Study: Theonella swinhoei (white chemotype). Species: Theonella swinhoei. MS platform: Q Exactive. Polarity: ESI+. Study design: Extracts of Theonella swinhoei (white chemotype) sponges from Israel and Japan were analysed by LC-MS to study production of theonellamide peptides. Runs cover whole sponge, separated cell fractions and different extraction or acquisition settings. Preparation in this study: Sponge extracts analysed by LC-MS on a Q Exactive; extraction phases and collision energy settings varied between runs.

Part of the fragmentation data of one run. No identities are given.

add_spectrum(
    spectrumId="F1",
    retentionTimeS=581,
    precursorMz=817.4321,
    ions=[(92.1054,18),(434.2386,8),(773.4193,8),(788.0098,7),(817.4325,100)]
)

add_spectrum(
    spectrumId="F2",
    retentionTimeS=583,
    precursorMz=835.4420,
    ions=[(71.0248,3),(92.1052,10),(127.0983,5),(229.1565,5),(434.2374,14),(444.1199,3),(486.4972,4),(514.2455,4),(530.2758,6),(800.4211,5),(817.4314,100),(818.4357,51),(819.4141,48),(833.4266,13),(835.4429,74)]
)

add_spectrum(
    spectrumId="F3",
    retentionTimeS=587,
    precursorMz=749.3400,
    ions=[(70.0660,3),(140.0823,2),(267.1244,9),(295.1188,7),(687.3239,3),(697.3121,2),(714.3361,9),(715.3301,6),(732.3471,100),(733.3498,31)]
)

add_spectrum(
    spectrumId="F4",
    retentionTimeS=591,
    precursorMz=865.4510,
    ions=[(70.0659,11),(127.0990,7),(132.1009,7),(155.1093,7),(243.1701,7),(338.2246,6),(420.4377,7),(449.8761,8),(833.4246,44),(834.4299,11),(835.4243,8),(847.4398,28),(848.4371,12),(849.4371,13),(865.4514,100)]
)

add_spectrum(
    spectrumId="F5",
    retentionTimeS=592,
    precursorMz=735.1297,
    ions=[(70.0663,2),(132.1019,4),(295.9290,3),(735.1302,100)]
)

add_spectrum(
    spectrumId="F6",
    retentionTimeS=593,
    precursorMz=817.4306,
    ions=[(105.0214,5),(127.0986,8),(171.0578,5),(208.0406,5),(300.1299,5),(364.8939,6),(434.2400,11),(530.2728,12),(732.2825,6),(755.3739,6),(817.4365,100)]
)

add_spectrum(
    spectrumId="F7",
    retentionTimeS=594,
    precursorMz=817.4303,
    ions=[(434.2354,10),(440.1792,7),(759.6952,8),(817.4325,100)]
)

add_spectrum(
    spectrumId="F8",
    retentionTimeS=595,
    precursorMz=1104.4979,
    ions=[(92.1045,2),(211.1443,3),(293.1247,19),(314.2080,5),(521.2706,3),(606.3253,100),(607.3282,32)]
)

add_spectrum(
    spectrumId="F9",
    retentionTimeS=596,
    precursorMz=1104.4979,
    ions=[(183.1496,2),(293.1248,28),(314.2074,5),(521.2731,2),(606.3256,100),(607.3275,42),(608.3273,7)]
)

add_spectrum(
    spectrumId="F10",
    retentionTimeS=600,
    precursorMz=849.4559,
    ions=[(69.9119,3),(70.0661,9),(120.0917,4),(127.0982,6),(203.8646,4),(229.1538,5),(243.1701,5),(284.1709,7),(435.2440,7),(832.4546,49),(833.4289,100),(834.4362,50),(835.4281,16)]
)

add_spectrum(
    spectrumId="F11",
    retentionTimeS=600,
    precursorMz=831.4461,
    ions=[(70.0659,7),(83.0479,5),(178.8057,6),(259.1710,6),(530.2720,25),(831.4479,100)]
)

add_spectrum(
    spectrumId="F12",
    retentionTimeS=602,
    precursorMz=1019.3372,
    ions=[(92.1056,4),(358.1008,15),(521.1647,100),(522.1677,23)]
)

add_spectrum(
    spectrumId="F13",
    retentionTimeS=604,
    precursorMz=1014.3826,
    ions=[(92.1045,4),(136.0759,21),(147.0441,85),(148.0469,5),(182.0814,76),(183.0852,6),(204.0658,100),(205.0689,6),(239.1025,23),(261.0862,25),(296.1241,76),(297.1281,13),(307.1395,12),(318.1086,49),(319.1105,5),(335.1361,4),(481.1711,15),(499.1849,4)]
)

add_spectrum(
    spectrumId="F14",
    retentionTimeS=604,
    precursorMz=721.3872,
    ions=[(82.0696,6),(99.0709,7),(140.0479,7),(151.8314,7),(251.1028,9),(293.1252,68),(294.1281,8),(501.0816,9),(705.3557,11),(721.3859,100)]
)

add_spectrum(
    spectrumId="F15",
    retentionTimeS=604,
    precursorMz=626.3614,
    ions=[(70.0659,9),(82.0846,4),(112.9933,5),(168.1431,5),(229.1548,38),(325.1880,5),(342.1312,5),(464.3667,5),(513.2769,10),(533.3245,5),(626.3618,100)]
)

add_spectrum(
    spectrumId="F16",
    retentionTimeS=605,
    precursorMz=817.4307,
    ions=[(70.0661,4),(110.1042,3),(127.0975,4),(136.1453,3),(248.2097,3),(337.1892,3),(434.2409,16),(503.2624,4),(530.2703,5),(531.2647,4),(548.2790,4),(556.7316,3),(607.9784,3),(817.4326,100)]
)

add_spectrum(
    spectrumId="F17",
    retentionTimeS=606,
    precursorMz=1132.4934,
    ions=[(92.1045,3),(251.1029,3),(293.1244,32),(342.2023,6),(498.3022,2),(503.2584,2),(590.3286,5),(634.3201,100),(635.3238,31)]
)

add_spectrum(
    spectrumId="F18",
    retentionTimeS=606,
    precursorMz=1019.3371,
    ions=[(358.1012,22),(359.1039,2),(521.1648,100),(522.1675,35),(523.1724,8)]
)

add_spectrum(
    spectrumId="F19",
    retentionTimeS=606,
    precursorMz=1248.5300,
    ions=[(732.3470,100),(733.3506,39),(734.3482,5),(750.3596,20),(751.3599,8)]
)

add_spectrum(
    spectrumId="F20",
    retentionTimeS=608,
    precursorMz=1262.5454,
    ions=[(714.3363,4),(715.3281,5),(732.3470,100),(733.3496,40),(734.3496,4),(764.3741,32),(765.3762,16)]
)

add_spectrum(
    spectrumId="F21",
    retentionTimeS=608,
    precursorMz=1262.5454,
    ions=[(714.3329,4),(732.3474,100),(733.3502,50),(734.3526,11),(764.3743,32),(765.3776,17)]
)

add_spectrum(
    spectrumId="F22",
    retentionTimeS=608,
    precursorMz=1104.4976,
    ions=[(117.8659,2),(135.0036,2),(160.9507,2),(293.1238,18),(297.9290,2),(314.2081,4),(470.3073,3),(471.9404,2),(493.3058,2),(526.3859,2),(529.3894,2),(587.2035,3),(606.3253,100),(607.3303,33),(952.0195,2),(959.0121,3)]
)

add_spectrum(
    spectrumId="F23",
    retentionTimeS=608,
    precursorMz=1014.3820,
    ions=[(136.0755,24),(147.0442,75),(148.0478,11),(182.0815,73),(204.0658,100),(205.0684,10),(239.1027,26),(261.0869,25),(296.1240,62),(297.1271,6),(307.1388,4),(318.1089,52),(319.1115,11),(335.1359,5),(353.1470,4),(481.1743,16),(537.1315,21),(538.1320,5)]
)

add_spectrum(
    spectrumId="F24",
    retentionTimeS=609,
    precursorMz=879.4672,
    ions=[(64.0565,6),(70.0657,10),(92.1039,7),(151.9325,7),(162.0448,7),(182.1881,6),(204.1638,6),(240.0993,7),(243.1708,27),(255.2057,8),(457.3401,7),(494.5648,8),(847.4415,74),(848.4372,39),(860.4341,11),(861.4415,28),(879.4700,100)]
)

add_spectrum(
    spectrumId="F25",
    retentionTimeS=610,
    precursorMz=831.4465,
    ions=[(70.0659,5),(92.1128,8),(127.0984,8),(243.1713,2),(284.1720,3),(335.3030,2),(337.1839,3),(421.7722,2),(434.2408,10),(503.2574,3),(513.2401,2),(521.3825,2),(530.2705,10),(548.2797,9),(802.4175,4),(816.4240,3),(817.4322,100),(831.4473,20)]
)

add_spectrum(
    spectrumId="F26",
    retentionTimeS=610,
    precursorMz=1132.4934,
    ions=[(92.1055,6),(293.1247,32),(294.1263,3),(342.2028,7),(498.3038,3),(503.2631,6),(590.3311,3),(634.3204,100),(635.3221,41),(636.3257,8)]
)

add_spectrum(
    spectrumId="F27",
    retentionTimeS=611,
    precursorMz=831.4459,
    ions=[(67.8864,3),(127.0984,3),(434.2409,22),(514.2423,4),(530.2729,11),(548.2831,6),(801.9536,3),(831.4477,100)]
)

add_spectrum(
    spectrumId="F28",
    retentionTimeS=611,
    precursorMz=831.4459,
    ions=[(70.0659,4),(127.0982,14),(138.0453,4),(139.0633,3),(178.0659,3),(301.7397,4),(359.0472,3),(434.2401,15),(503.2623,6),(530.2775,5),(548.2844,4),(742.3687,4),(816.4385,6),(817.4305,100),(831.4507,34)]
)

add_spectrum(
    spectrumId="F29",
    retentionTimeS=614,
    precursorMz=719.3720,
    ions=[(70.0660,9),(90.1187,5),(92.1131,10),(149.9894,5),(171.1425,5),(183.1490,23),(211.1442,11),(226.2852,6),(233.0826,7),(243.9282,6),(251.1035,30),(254.7376,7),(256.1629,7),(293.1246,98),(294.1288,10),(427.2561,25),(583.3541,11),(719.3730,100)]
)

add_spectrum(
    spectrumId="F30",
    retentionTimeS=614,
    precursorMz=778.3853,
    ions=[(69.0005,4),(70.0662,5),(140.0828,7),(222.1249,5),(243.9853,5),(269.1610,24),(294.6979,4),(591.9561,4),(729.3231,6),(746.3617,100),(747.3644,53),(748.3649,6),(778.3895,40)]
)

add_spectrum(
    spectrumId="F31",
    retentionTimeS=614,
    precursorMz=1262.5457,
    ions=[(714.3326,3),(715.3308,6),(716.3218,3),(732.3470,63),(733.3497,49),(734.3537,15),(764.3732,100),(765.3764,79),(766.3785,23),(767.3819,4)]
)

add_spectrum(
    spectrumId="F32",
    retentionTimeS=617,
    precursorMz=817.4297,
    ions=[(70.0660,4),(112.0096,2),(127.0986,8),(194.2456,2),(247.1638,2),(366.3836,2),(374.4214,2),(376.1944,2),(420.2267,4),(434.2393,14),(479.2639,6),(503.2608,7),(530.2738,8),(548.2859,8),(645.3438,3),(721.3761,2),(800.4109,4),(817.4319,100)]
)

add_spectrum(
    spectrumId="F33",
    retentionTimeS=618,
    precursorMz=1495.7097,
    ions=[(714.3410,5),(715.3273,5),(732.3469,90),(733.3497,31),(734.3517,3),(764.3735,100),(765.3771,37),(766.3746,4)]
)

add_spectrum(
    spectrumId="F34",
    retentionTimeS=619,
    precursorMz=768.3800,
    ions=[(70.0660,3),(92.1056,11),(174.0591,3),(183.8810,3),(219.9088,3),(269.1627,3),(270.1647,4),(287.1872,4),(366.1946,5),(458.3372,3),(716.3333,6),(717.3381,5),(733.3460,4),(734.3530,100),(735.3553,36),(736.3569,6),(766.3788,67),(768.3774,5)]
)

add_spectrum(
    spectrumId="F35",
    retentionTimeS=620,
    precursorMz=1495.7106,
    ions=[(714.3364,4),(715.3235,6),(732.3482,95),(733.3508,46),(734.3469,6),(764.3737,100),(765.3772,47),(766.3773,12)]
)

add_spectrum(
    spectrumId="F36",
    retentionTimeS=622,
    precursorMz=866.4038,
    ions=[(243.1708,4),(737.3690,4),(832.4509,40),(833.4530,16),(834.4516,5),(841.3890,5),(841.8854,4),(842.3873,4),(846.4557,4),(847.4416,22),(848.4349,15),(848.8958,9),(849.4127,10),(850.3925,3),(857.4007,7),(857.8973,7),(858.4012,7),(864.4768,100)]
)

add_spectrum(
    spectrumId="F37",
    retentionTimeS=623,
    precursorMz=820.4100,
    ions=[(70.0660,19),(92.1055,24),(122.8443,9),(192.1869,10),(400.9471,11),(435.2472,10),(443.9249,10),(516.2628,12),(731.1649,11),(803.4106,62),(804.4171,13),(818.4292,69),(820.4196,100)]
)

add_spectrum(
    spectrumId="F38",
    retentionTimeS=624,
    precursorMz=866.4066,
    ions=[(737.3699,26),(832.4505,44),(833.4516,61),(834.4550,18),(841.3895,25),(841.9009,17),(842.3898,14),(847.4437,92),(848.4417,76),(848.8984,39),(849.4102,51),(849.9006,15),(850.4042,20),(857.3997,52),(857.9019,43),(858.4008,24),(858.9086,13),(864.4783,100)]
)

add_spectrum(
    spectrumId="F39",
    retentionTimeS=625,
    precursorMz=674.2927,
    ions=[(98.0108,4),(136.0759,40),(136.1710,5),(137.9915,4),(147.0442,100),(165.0547,7),(182.0814,69),(193.0977,5),(204.0658,61),(239.1027,8),(254.1279,5),(261.0867,8),(293.1244,25),(296.1230,17),(318.1067,5),(335.1360,5),(383.2659,8)]
)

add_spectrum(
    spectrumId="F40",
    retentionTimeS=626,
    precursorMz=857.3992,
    ions=[(284.1715,7),(697.8082,5),(825.8722,4),(834.3860,12),(834.8846,6),(840.3870,4),(841.3918,100),(841.8901,73),(842.3922,25),(842.8852,14),(848.3979,86),(848.8981,87),(849.3973,75),(849.8980,42),(850.3914,74),(850.8935,41),(851.4020,4),(857.4016,52)]
)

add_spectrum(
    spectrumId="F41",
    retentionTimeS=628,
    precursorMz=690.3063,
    ions=[(136.0760,39),(147.0442,100),(148.0479,10),(165.0552,11),(182.0816,72),(183.0849,5),(183.1496,4),(193.0977,6),(204.0658,52),(205.0687,4),(239.1020,20),(251.1020,10),(261.0876,24),(293.1248,32),(296.1251,20),(318.1093,14),(397.2801,10),(553.3797,4)]
)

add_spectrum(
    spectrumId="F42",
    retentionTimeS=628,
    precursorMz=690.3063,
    ions=[(136.0762,42),(147.0442,100),(148.0480,11),(165.0549,7),(182.0815,68),(183.0847,10),(183.1494,11),(187.1449,6),(204.0657,57),(205.0686,9),(239.1028,20),(251.1018,6),(261.0871,16),(293.1242,39),(296.1247,19),(318.1099,18),(481.1725,6),(553.3862,6)]
)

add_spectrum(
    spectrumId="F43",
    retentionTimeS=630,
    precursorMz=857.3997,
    ions=[(284.1717,13),(815.4213,7),(826.3870,12),(835.3719,13),(841.3912,89),(841.8921,97),(842.3892,76),(842.8948,45),(843.4102,35),(848.3984,72),(848.8976,100),(849.3959,69),(849.8930,45),(850.3928,79),(850.9025,54),(851.3945,20),(851.8954,17),(857.4039,25)]
)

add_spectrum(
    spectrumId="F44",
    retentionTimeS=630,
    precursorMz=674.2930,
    ions=[(109.9906,5),(136.0757,42),(147.0442,100),(148.0478,6),(153.8083,5),(165.0547,8),(182.0815,58),(183.1488,5),(204.0660,57),(205.0680,5),(239.1033,20),(247.9414,6),(261.0883,12),(293.1253,42),(296.1224,11),(318.1094,11),(383.2634,8),(613.4880,5)]
)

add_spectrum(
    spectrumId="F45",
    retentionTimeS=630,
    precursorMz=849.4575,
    ions=[(92.1050,12),(127.0985,8),(174.1248,6),(462.4560,6),(477.3819,6),(579.3344,6),(607.2665,6),(721.3682,9),(825.6385,6),(833.4336,100),(834.4304,60)]
)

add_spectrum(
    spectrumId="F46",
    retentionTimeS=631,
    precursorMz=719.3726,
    ions=[(61.0676,4),(70.0659,24),(92.1123,18),(115.0874,4),(183.1495,21),(211.1446,21),(233.0944,5),(251.1027,23),(252.1086,4),(276.0995,4),(293.1241,100),(294.1278,9),(398.9462,4),(427.2573,27),(428.2613,5),(529.6539,4),(583.3517,8),(719.3732,93)]
)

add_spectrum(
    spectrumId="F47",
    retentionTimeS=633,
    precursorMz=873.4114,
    ions=[(592.7856,6),(725.6089,7),(793.8557,9),(809.3728,26),(839.4164,10),(843.4122,44),(848.3967,74),(848.8981,60),(849.3948,48),(849.9037,11),(856.3926,22),(857.3999,26),(857.9054,37),(864.4088,100),(864.9096,70),(865.4058,47),(865.9053,30),(873.4149,10)]
)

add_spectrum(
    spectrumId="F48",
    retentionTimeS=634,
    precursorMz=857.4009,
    ions=[(284.1716,5),(559.2619,8),(560.2502,8),(815.4170,9),(834.8798,8),(841.3885,61),(841.8888,69),(842.3903,40),(842.8905,18),(843.4175,15),(848.3984,75),(848.8981,100),(849.3972,69),(849.8992,31),(850.3931,49),(850.8958,35),(851.3984,17),(857.4039,42)]
)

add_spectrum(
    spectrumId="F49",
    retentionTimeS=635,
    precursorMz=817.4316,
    ions=[(70.0660,53),(95.9120,22),(127.0986,44),(159.1480,28),(270.1541,25),(325.9382,26),(435.2452,30),(490.9059,28),(514.2369,32),(555.5897,32),(624.2433,29),(771.9939,33),(802.4098,30),(803.4113,100)]
)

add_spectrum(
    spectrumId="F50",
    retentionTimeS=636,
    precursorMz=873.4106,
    ions=[(839.4143,29),(841.9139,11),(843.4135,100),(848.4014,60),(848.8986,66),(849.3934,61),(849.8923,9),(856.9078,8),(857.4045,42),(857.8997,27),(858.4036,11),(858.8927,13),(864.4044,57),(864.9100,81),(865.4070,57),(865.9168,14),(866.4072,11),(873.4172,24)]
)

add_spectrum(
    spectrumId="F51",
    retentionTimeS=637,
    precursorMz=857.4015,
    ions=[(697.8077,4),(707.3207,4),(815.4143,7),(833.3910,9),(839.8886,10),(840.3922,3),(841.3881,68),(841.8890,40),(842.3922,19),(842.8921,11),(843.3923,8),(848.3974,100),(848.8994,100),(849.3974,71),(849.8997,33),(850.3925,30),(850.9116,3),(857.4039,71)]
)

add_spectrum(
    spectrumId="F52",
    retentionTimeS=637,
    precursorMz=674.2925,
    ions=[(119.9007,5),(136.0762,46),(147.0443,100),(165.0553,6),(182.0814,58),(193.0971,8),(204.0659,46),(239.1029,12),(261.0869,8),(293.1244,24),(296.1257,7),(318.1070,6),(335.1348,8),(485.7346,6),(568.4717,6)]
)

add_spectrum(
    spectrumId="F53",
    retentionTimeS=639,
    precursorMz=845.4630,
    ions=[(70.0660,5),(127.0980,3),(229.1552,3),(243.1706,3),(434.2411,12),(530.2744,8),(548.2875,10),(736.3770,3),(814.4194,2),(816.4318,10),(817.4309,8),(831.4479,100),(845.4700,3)]
)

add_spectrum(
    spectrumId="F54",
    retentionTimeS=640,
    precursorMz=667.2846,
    ions=[(114.1486,6),(136.0762,23),(147.0442,100),(182.0819,65),(182.8693,6),(193.0973,7),(204.0658,48),(239.1034,13),(261.0869,29),(293.1262,12),(296.1263,9),(356.2178,8),(537.0569,7),(648.3378,32),(649.3356,11)]
)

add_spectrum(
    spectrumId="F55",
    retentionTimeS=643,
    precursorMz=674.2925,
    ions=[(119.0494,6),(136.0763,35),(147.0442,100),(157.8526,4),(165.0547,8),(182.0814,68),(183.1494,5),(193.0968,5),(197.9221,4),(204.0656,44),(211.1445,5),(239.1035,19),(251.1019,4),(261.0883,15),(293.1250,27),(296.1241,16),(318.1071,9),(481.1692,6)]
)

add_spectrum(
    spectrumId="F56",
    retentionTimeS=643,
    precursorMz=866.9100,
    ions=[(735.3877,34),(736.3960,23),(821.4349,6),(832.4500,45),(833.4531,58),(834.4602,15),(841.8911,12),(847.4448,64),(848.4368,46),(848.8914,29),(849.4095,37),(849.8951,11),(850.4009,11),(857.4015,33),(857.9047,36),(858.4075,12),(864.4776,100),(864.9133,18)]
)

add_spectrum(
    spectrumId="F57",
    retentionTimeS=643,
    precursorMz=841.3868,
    ions=[(169.9179,2),(212.0544,2),(270.1584,2),(332.9427,3),(487.9058,3),(538.8832,3),(677.3022,4),(834.3834,42),(834.8829,30),(841.3878,100)]
)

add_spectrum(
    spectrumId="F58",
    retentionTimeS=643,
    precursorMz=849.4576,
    ions=[(70.0662,4),(80.0492,2),(127.0985,4),(135.9003,3),(178.8071,2),(224.1027,3),(229.1559,4),(336.0234,2),(434.2416,11),(530.2694,10),(548.2849,5),(581.3483,3),(766.1736,3),(831.2977,5),(831.4470,100),(832.4486,53),(833.4298,20),(849.4599,60)]
)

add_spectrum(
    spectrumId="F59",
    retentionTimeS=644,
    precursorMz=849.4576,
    ions=[(70.0660,4),(79.9325,3),(110.0964,3),(127.0975,12),(143.1278,4),(229.1555,7),(310.1538,6),(434.2390,16),(435.2434,7),(479.2603,5),(530.2694,12),(548.2837,5),(831.4468,100),(832.4505,53),(833.4369,43),(834.4349,13),(841.8878,5),(849.4603,69)]
)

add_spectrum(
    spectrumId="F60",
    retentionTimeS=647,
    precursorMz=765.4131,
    ions=[(70.0661,22),(92.1049,10),(183.1496,32),(211.1444,25),(251.1027,15),(293.1245,100),(294.1268,23),(351.1334,6),(441.2701,19),(597.3723,6),(620.3424,6),(635.3201,6),(733.3895,94),(734.3916,79),(735.3932,17),(747.4000,22),(748.4074,27),(749.3970,7)]
)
